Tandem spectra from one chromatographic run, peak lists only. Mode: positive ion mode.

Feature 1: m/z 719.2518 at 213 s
{"mz": [95.0108, 161.0593, 185.0572, 193.0847, 199.0581, 227.0522, 245.0621, 276.0963, 277.1031, 287.0724], "intensity": [24, 20, 14, 28, 8, 40, 8, 100, 17, 13]}

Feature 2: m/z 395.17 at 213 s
{"mz": [57.0705, 96.0810, 98.0966, 99.0999, 182.1536, 276.0955, 277.0990, 278.1017, 311.1167, 312.1203], "intensity": [2, 2, 100, 4, 15, 5, 11, 2, 55, 2]}

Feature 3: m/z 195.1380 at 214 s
{"mz": [67.0548, 79.0547, 81.0703, 91.0546, 93.0702, 95.0858, 107.0857, 133.1009, 135.1167, 149.1322], "intensity": [52, 31, 100, 29, 67, 49, 52, 47, 72, 30]}

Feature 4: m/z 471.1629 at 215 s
{"mz": [107.0857, 109.1012, 153.0541, 189.0521, 201.0515, 247.0949, 261.0729, 275.0883, 276.0964, 277.1011], "intensity": [1, 2, 2, 19, 6, 3, 17, 1, 100, 8]}

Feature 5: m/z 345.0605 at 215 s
{"mz": [285.0390, 301.0337, 312.0263, 313.0338, 314.0386, 315.0132, 329.0293, 330.0365, 331.0407, 345.0600], "intensity": [12, 3, 4, 100, 13, 11, 6, 93, 8, 70]}

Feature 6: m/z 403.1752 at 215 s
{"mz": [107.0493, 157.0645, 161.0594, 161.0958, 167.0701, 181.0856, 189.0908, 283.0959, 283.1322, 315.1220], "intensity": [41, 45, 24, 24, 81, 51, 100, 33, 23, 31]}

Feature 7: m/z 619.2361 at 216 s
{"mz": [205.0469, 206.0509, 249.0732, 276.0962, 289.1044, 307.1149, 335.1101, 347.1103, 349.1253, 619.2351], "intensity": [100, 6, 25, 37, 40, 35, 32, 6, 48, 10]}

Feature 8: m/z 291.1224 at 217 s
{"mz": [159.0801, 170.0722, 171.0801, 187.0751, 189.0908, 204.0775, 216.0777, 231.1012, 249.1117, 291.1222], "intensity": [21, 18, 13, 27, 13, 10, 26, 67, 100, 35]}

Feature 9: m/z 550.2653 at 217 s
{"mz": [57.0342, 117.0547, 137.0591, 153.0543, 193.0871, 231.1017, 249.1113, 291.1218, 292.1254, 308.2016], "intensity": [5, 8, 4, 7, 4, 19, 19, 100, 6, 4]}

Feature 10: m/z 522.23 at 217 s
{"mz": [153.0546, 171.0798, 216.0772, 231.1012, 249.1118, 250.1157, 291.1224, 292.1260, 461.2143, 463.2272], "intensity": [1, 2, 2, 26, 22, 2, 100, 8, 1, 9]}

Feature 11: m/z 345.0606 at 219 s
{"mz": [64.0792, 285.0397, 313.0338, 313.1091, 314.0378, 315.0143, 329.0291, 330.0367, 331.0406, 345.0601], "intensity": [15, 10, 100, 3, 12, 10, 6, 84, 6, 70]}

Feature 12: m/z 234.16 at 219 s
{"mz": [67.0548, 81.0703, 95.0858, 105.0701, 109.1013, 131.0855, 133.1011, 145.1010, 177.0906, 187.1479], "intensity": [22, 25, 26, 25, 100, 28, 25, 35, 24, 28]}

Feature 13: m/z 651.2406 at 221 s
{"mz": [421.1252, 424.1473, 425.1545, 436.1467, 439.1356, 453.1500, 454.1587, 455.1637, 469.2177, 651.2394], "intensity": [14, 23, 21, 36, 59, 17, 100, 14, 6, 19]}

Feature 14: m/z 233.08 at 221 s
{"mz": [109.1012, 129.0697, 131.0853, 157.0645, 158.0724, 174.0672, 175.0750, 187.0749, 187.1479, 189.0907], "intensity": [16, 75, 19, 56, 17, 100, 92, 26, 13, 71]}

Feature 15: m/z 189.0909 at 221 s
{"mz": [119.0855, 129.0697, 131.0857, 133.1009, 157.0645, 158.0721, 161.0958, 171.1168, 174.0672, 189.0906], "intensity": [3, 29, 4, 3, 24, 6, 5, 3, 42, 100]}

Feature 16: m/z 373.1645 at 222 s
{"mz": [63.9146, 137.0595, 151.0751, 157.0645, 189.0907, 221.0956, 253.0852, 253.1217, 267.1006, 285.1114], "intensity": [26, 100, 53, 25, 50, 24, 28, 44, 22, 34]}

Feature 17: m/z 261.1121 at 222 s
{"mz": [131.0855, 141.0697, 159.0804, 169.0646, 174.0675, 175.0752, 186.0672, 189.0909, 201.0908, 219.1013], "intensity": [7, 10, 12, 10, 9, 8, 16, 45, 100, 58]}

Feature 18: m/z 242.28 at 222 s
{"mz": [113.9635, 142.1588, 184.2055, 186.2213, 190.8713, 208.8836, 231.8989, 236.8780, 242.2839], "intensity": [1, 12, 2, 8, 1, 4, 1, 2, 100]}

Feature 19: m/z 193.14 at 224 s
{"mz": [72.0448, 91.0542, 100.0758, 109.0649, 119.0491, 120.0524, 193.1414], "intensity": [4, 2, 8, 2, 100, 16, 11]}

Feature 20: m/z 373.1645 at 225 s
{"mz": [137.0596, 151.0752, 157.0643, 189.0910, 221.0587, 221.0958, 253.0861, 253.1225, 267.1028, 285.1114], "intensity": [100, 49, 25, 45, 21, 18, 21, 48, 21, 33]}

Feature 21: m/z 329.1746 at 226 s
{"mz": [169.1010, 171.1164, 183.1166, 185.0966, 185.1323, 197.1318, 211.1117, 239.1788, 265.1586, 311.1631], "intensity": [30, 100, 87, 22, 23, 37, 39, 34, 26, 28]}

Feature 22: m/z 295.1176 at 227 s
{"mz": [69.0704, 167.0340, 193.0494, 195.0283, 209.0442, 211.0233, 221.0444, 241.0859, 259.0957, 277.1081], "intensity": [31, 9, 8, 8, 100, 18, 32, 7, 8, 6]}

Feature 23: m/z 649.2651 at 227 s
{"mz": [153.0543, 177.0544, 177.0905, 283.1693, 339.1215, 357.1343, 371.1481, 421.2000, 439.2102, 467.2041], "intensity": [100, 11, 14, 12, 14, 48, 25, 51, 63, 29]}

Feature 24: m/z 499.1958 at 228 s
{"mz": [135.0438, 153.0544, 163.0387, 195.0649, 229.0859, 255.1370, 257.1163, 271.1322, 299.1269, 317.1375], "intensity": [12, 100, 15, 5, 5, 5, 10, 85, 40, 5]}

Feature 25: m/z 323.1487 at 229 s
{"mz": [69.0703, 195.0648, 219.0648, 221.0804, 237.0753, 238.0789, 239.0544, 249.0753, 287.1274, 305.1379], "intensity": [19, 11, 5, 5, 100, 6, 13, 24, 5, 5]}

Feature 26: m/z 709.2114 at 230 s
{"mz": [205.0469, 443.0637, 457.0905, 471.1063, 472.1145, 485.1233, 486.1287, 487.1382, 488.1412, 529.1483], "intensity": [11, 10, 12, 9, 24, 6, 5, 100, 13, 7]}

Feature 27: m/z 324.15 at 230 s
{"mz": [69.0704, 195.0648, 219.0647, 221.0802, 237.0753, 238.0786, 239.0546, 249.0751, 250.0794, 287.1267], "intensity": [20, 11, 6, 7, 100, 30, 13, 26, 8, 6]}

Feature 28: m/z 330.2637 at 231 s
{"mz": [57.0706, 60.0450, 71.0860, 81.0703, 120.0808, 141.1271, 156.1018, 172.1333, 312.2532, 330.2637], "intensity": [12, 100, 19, 17, 14, 37, 12, 10, 9, 25]}

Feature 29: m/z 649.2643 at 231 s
{"mz": [63.9110, 153.0544, 439.1355, 449.1954, 450.1992, 454.1582, 467.2062, 468.2092, 477.1921, 631.2550], "intensity": [5, 22, 3, 15, 3, 3, 100, 14, 2, 1]}

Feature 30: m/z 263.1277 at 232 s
{"mz": [53.0393, 71.0497, 79.0547, 81.0339, 97.0651, 151.0752, 175.1115, 217.1221, 245.1168, 263.1274], "intensity": [47, 14, 19, 100, 18, 15, 20, 56, 13, 39]}

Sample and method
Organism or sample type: Euphorbiaceae
Mass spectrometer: Q-Exactive Plus
Preparation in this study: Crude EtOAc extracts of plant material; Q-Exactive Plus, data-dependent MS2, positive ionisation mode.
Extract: ethyl acetate
Setting: New Caledonia
Material: plant crude extract
Method: Q-Exactive Plus, ddMS2, positive mode
Project: New Caledonian Euphorbiaceae part1
